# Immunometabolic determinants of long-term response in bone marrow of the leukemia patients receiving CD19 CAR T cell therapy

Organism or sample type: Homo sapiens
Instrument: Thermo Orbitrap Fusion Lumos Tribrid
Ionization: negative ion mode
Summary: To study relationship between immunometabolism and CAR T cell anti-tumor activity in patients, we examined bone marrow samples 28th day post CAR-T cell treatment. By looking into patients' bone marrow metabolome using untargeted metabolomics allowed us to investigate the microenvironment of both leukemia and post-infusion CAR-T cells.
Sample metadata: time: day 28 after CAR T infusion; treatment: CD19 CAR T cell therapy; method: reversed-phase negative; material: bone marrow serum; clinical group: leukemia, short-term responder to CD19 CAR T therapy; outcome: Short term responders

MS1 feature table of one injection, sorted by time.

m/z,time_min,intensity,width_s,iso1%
926.3281,0.94,7.9e5,4,84
178.2983,0.94,7.4e5,4,-
661.8643,0.94,7.3e5,3,-
951.8320,0.94,7.1e5,4,-
679.8826,0.94,6.6e5,4,-
994.3157,0.94,6.4e5,3,117
906.8409,0.94,5.9e5,3,-
934.3155,0.94,5.5e5,3,65
1006.7791,0.94,5.2e5,3,-
805.8258,0.94,5.0e5,3,-
1194.7677,0.94,5.0e5,3,-
730.3533,0.94,4.4e5,3,-
816.3588,0.94,4.2e5,2,-
771.8307,0.94,3.8e5,3,-
627.8710,0.94,3.7e5,2,-
737.8370,0.94,3.7e5,3,-
711.8375,0.94,3.0e5,5,-
1027.8070,0.95,1.3e6,4,-
1061.8012,0.95,1.2e6,3,43
747.8696,0.95,1.1e6,3,38
892.3342,0.95,1.1e6,3,59
815.8574,0.95,1.1e6,4,-
1095.7954,0.95,9.8e5,4,-
917.8383,0.95,9.1e5,3,-
967.8073,0.95,8.6e5,3,58
1129.7878,0.95,8.2e5,4,71
1035.7949,0.95,8.1e5,3,-
1163.7827,0.95,7.6e5,3,-
654.3793,0.95,6.8e5,3,-
1028.3095,0.95,6.0e5,2,-
764.3473,0.95,5.9e5,3,-
798.3406,0.95,5.9e5,3,78
1103.7824,0.95,5.8e5,3,-
832.3346,0.95,5.0e5,3,-
1197.7753,0.95,4.8e5,3,-
1171.7696,0.95,4.6e5,4,-
900.3217,0.95,4.4e5,2,-
1062.3024,0.95,4.1e5,3,122
866.3272,0.95,4.0e5,3,128
873.8124,0.95,3.9e5,3,-
